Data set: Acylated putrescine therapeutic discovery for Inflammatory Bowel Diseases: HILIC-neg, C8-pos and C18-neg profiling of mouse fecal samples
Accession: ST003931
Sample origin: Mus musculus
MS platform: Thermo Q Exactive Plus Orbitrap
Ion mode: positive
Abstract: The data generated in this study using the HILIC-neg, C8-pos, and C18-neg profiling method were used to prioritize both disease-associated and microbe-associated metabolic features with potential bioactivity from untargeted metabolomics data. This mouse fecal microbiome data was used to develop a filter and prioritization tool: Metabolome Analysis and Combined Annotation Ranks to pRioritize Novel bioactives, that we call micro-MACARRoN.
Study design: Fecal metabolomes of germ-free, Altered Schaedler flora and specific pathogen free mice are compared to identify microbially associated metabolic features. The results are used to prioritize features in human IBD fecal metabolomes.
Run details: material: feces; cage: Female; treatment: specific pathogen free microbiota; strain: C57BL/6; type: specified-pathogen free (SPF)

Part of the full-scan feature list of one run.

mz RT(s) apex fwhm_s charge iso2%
646.563 487 3.0e5 4 - -
702.196 487 1.2e6 8 - -
779.910 487 1.2e6 8 - -
588.940 487 9.6e5 9 2 -
682.492 487 7.3e5 4 - -
1042.772 487 6.9e5 9 - -
638.608 487 3.7e5 4 1 -
858.293 487 3.0e5 4 - -
963.602 487 1.2e6 3 - -
722.554 487 1.1e6 4 1 13
958.646 487 8.7e5 3 - -
578.435 487 8.0e5 8 - -
647.476 487 7.1e5 7 2 -
700.571 487 7.0e5 3 1 -
706.514 487 3.5e5 2 - -
764.566 488 1.8e6 7 3 -
589.190 488 1.2e6 9 - -
647.727 488 9.7e5 7 - -
506.493 488 7.6e5 4 1 -
842.614 488 6.3e5 7 - -
637.473 488 3.1e5 7 - -
524.504 488 1.7e6 4 1 -
412.415 488 1.6e6 4 1 -
779.241 488 1.3e6 8 1 -
317.269 488 8.4e5 4 1 -
1043.273 488 7.6e5 10 1 -
546.486 488 7.5e5 4 1 -
648.578 488 6.6e5 6 - -
530.905 488 5.0e5 6 - -
702.531 488 4.6e5 8 - -
578.686 488 4.6e5 7 - -
479.407 488 4.5e5 4 - -
457.425 488 3.1e5 4 - -
636.721 488 1.2e6 8 2 -
843.284 488 6.3e5 8 - -
474.452 488 5.8e5 3 1 -
525.488 488 5.0e5 6 1 -
857.959 488 4.3e5 6 - -
695.006 488 3.4e5 7 - -
537.508 489 1.7e6 4 1 -
660.558 489 3.2e5 6 - -
577.933 489 9.6e5 8 - -
780.582 489 3.2e5 5 - -
641.524 489 1.0e6 5 - -
567.177 489 1.0e6 9 2 -
750.894 489 6.9e5 8 - -
693.507 489 5.8e5 7 1 -
455.410 489 3.2e5 7 - -
751.228 489 3.2e5 8 - -
749.890 490 1.5e6 9 3 -
625.714 490 1.4e6 7 - -
578.184 490 1.2e6 8 - -
532.436 490 9.6e5 4 1 -
625.463 490 8.8e5 7 1 -
566.927 490 8.4e5 8 1 -
842.949 490 7.8e5 7 - -
561.507 490 5.3e5 5 - -
843.617 490 4.1e5 6 - -
674.573 490 3.5e5 8 - -
485.288 490 3.3e5 4 - -
575.503 490 3.0e5 10 - -
636.470 490 9.6e5 7 2 -
852.560 490 3.9e5 4 1 -
560.504 490 1.2e6 5 - -
625.965 490 9.2e5 7 - -
827.939 490 7.4e5 8 3 -
840.560 490 6.1e5 4 1 -
684.251 490 5.6e5 6 - -
540.535 490 5.5e5 7 - -
576.462 490 4.3e5 3 1 -
684.000 490 3.8e5 7 - -
554.480 491 1.3e6 5 1 -
567.428 491 7.4e5 7 - -
626.216 491 6.7e5 6 - -
556.672 491 3.0e5 10 - -
695.257 491 4.2e5 7 - -
813.264 491 9.7e5 8 3 -
472.436 491 1.0e6 4 - -
556.171 491 8.8e5 7 - -
556.422 491 6.0e5 8 - -
672.993 491 4.5e5 7 - -
828.943 491 4.2e5 6 - -
673.746 491 3.4e5 3 - -
735.215 492 1.8e6 9 3 -
750.559 492 1.5e6 8 - -
614.707 492 1.3e6 8 2 -
603.450 492 9.2e5 9 - -
726.526 492 7.0e5 9 - -
673.556 492 6.6e5 5 - -
684.501 492 4.5e5 5 - -
718.539 492 4.5e5 4 1 -
441.394 492 3.8e5 6 - -
891.982 492 3.5e5 5 - -
1094.307 492 3.4e5 8 - -
483.398 492 3.2e5 2 - -
570.510 492 2.9e5 3 - -
614.457 492 9.3e5 10 2 -
673.495 492 5.8e5 7 - -
672.552 493 1.7e6 5 - -
652.551 493 4.4e5 4 - -
